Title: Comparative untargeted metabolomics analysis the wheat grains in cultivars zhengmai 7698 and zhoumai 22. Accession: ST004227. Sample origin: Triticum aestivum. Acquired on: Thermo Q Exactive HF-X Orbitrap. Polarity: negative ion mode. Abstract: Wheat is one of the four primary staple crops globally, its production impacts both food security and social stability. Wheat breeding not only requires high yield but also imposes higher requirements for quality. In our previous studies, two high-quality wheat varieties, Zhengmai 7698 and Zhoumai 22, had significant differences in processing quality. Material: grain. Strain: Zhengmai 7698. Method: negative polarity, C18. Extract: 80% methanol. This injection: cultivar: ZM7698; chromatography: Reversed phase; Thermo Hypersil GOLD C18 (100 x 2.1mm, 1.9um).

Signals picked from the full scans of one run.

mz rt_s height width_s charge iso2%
201.0011 105 2.5e6 7 - -
222.9832 105 1.8e6 8 - -
623.1134 105 1.3e6 17 1 -
133.0190 106 3.1e6 8 - -
605.1940 107 3.5e6 10 1 -
850.2252 107 2.0e6 6 - -
144.9908 107 1.4e6 23 - -
621.1888 108 1.0e6 18 - -
619.1737 109 5.3e6 7 1 -
414.0433 109 1.2e6 7 - -
164.9467 110 1.2e6 55 - -
122.0236 110 1.8e6 25 - -
337.0778 112 4.4e6 6 1 -
145.0132 112 1.9e6 11 - -
763.1846 113 3.3e6 7 1 11
733.2028 113 2.8e6 6 1 7
779.2081 113 2.1e6 6 1 -
362.0508 113 1.6e6 8 1 -
701.1918 113 4.8e6 6 1 35
603.1782 113 2.0e6 6 1 -
687.1969 113 1.4e6 6 1 -
509.1988 114 2.7e6 6 1 -
445.1827 114 2.2e6 5 1 -
540.0540 114 1.7e6 9 1 -
781.2262 114 1.4e6 5 1 -
463.1936 114 1.1e6 6 1 -
111.0076 114 5.0e6 4 - -
457.1202 114 1.4e6 10 1 -
158.0450 114 1.3e6 9 - -
499.1702 114 1.2e6 5 1 33
147.0289 115 8.3e6 8 - -
144.0768 115 4.0e6 7 1 -
188.0558 115 2.8e6 8 1 -
182.9904 116 3.2e6 11 1 -
191.0290 117 1.3e6 2 - -
827.2682 118 3.8e6 7 1 12
111.0076 119 8.2e6 4 - -
128.0342 119 6.0e6 4 - -
161.0446 120 6.8e6 40 - -
167.0202 120 1.5e6 8 - -
404.0434 121 2.2e6 9 1 -
344.0323 121 2.1e6 8 1 11
396.0458 121 1.8e6 9 1 -
390.0291 121 1.6e6 9 1 -
426.0243 121 1.6e6 12 1 -
358.9881 121 1.5e6 9 - -
254.0782 121 1.4e6 9 - -
350.0403 121 1.3e6 8 - -
359.9960 122 1.8e6 8 1 -
288.0659 122 1.6e6 8 - -
191.0291 122 1.5e6 5 - -
635.1430 122 1.4e6 5 1 -
191.0656 122 1.2e6 9 - -
520.0858 122 1.8e6 7 1 -
157.0107 123 1.6e6 18 - -
159.0290 124 3.1e6 20 1 -
161.0446 125 7.9e6 5 1 -
129.0182 125 7.0e6 4 - -
190.9690 125 1.5e6 4 - -
203.0192 126 3.1e6 9 1 -
249.0550 126 1.8e6 11 1 -
129.0182 127 7.5e6 2 - -
116.9273 128 3.1e6 45 - -
190.9724 128 1.5e6 8 - -
161.0447 129 7.9e6 36 - -
269.0701 133 1.2e6 10 - -
232.9880 133 1.1e6 17 - -
274.9722 133 1.8e6 14 - -
213.0012 134 5.1e6 13 - -
204.0872 134 4.1e6 18 - -
235.0456 134 2.1e6 11 - -
280.9891 134 5.3e6 15 1 -
427.0106 134 4.8e6 8 1 -
259.0071 134 4.1e6 12 1 -
289.9367 134 3.4e6 15 - -
310.9691 134 2.0e6 15 1 44
435.9581 134 1.9e6 8 1 -
448.9929 134 1.8e6 8 1 -
234.9837 134 1.7e6 13 - -
420.9920 134 1.1e6 8 - -
248.9781 135 1.2e6 16 - -
137.0234 136 3.5e6 26 - -
217.0350 136 1.2e6 25 1 -
141.0183 138 1.5e6 3 - -
123.0076 138 1.1e6 145 - -
288.1202 139 1.3e6 10 1 -
177.0761 139 1.1e6 23 - -
160.0607 139 2.3e6 29 1 -
141.0184 142 1.5e6 4 - -
133.0496 142 2.9e6 32 1 -
196.0221 142 1.8e6 10 - -
129.0376 143 1.3e6 12 1 -
111.0077 144 3.6e6 6 - -
151.0253 144 2.0e6 10 - -
145.0133 144 1.3e6 12 - -
168.0659 144 1.3e6 8 - -
130.0499 145 2.8e6 45 - -
172.0608 145 1.1e6 20 - -
330.1196 146 1.6e6 9 1 -
279.0391 148 6.5e6 12 1 32
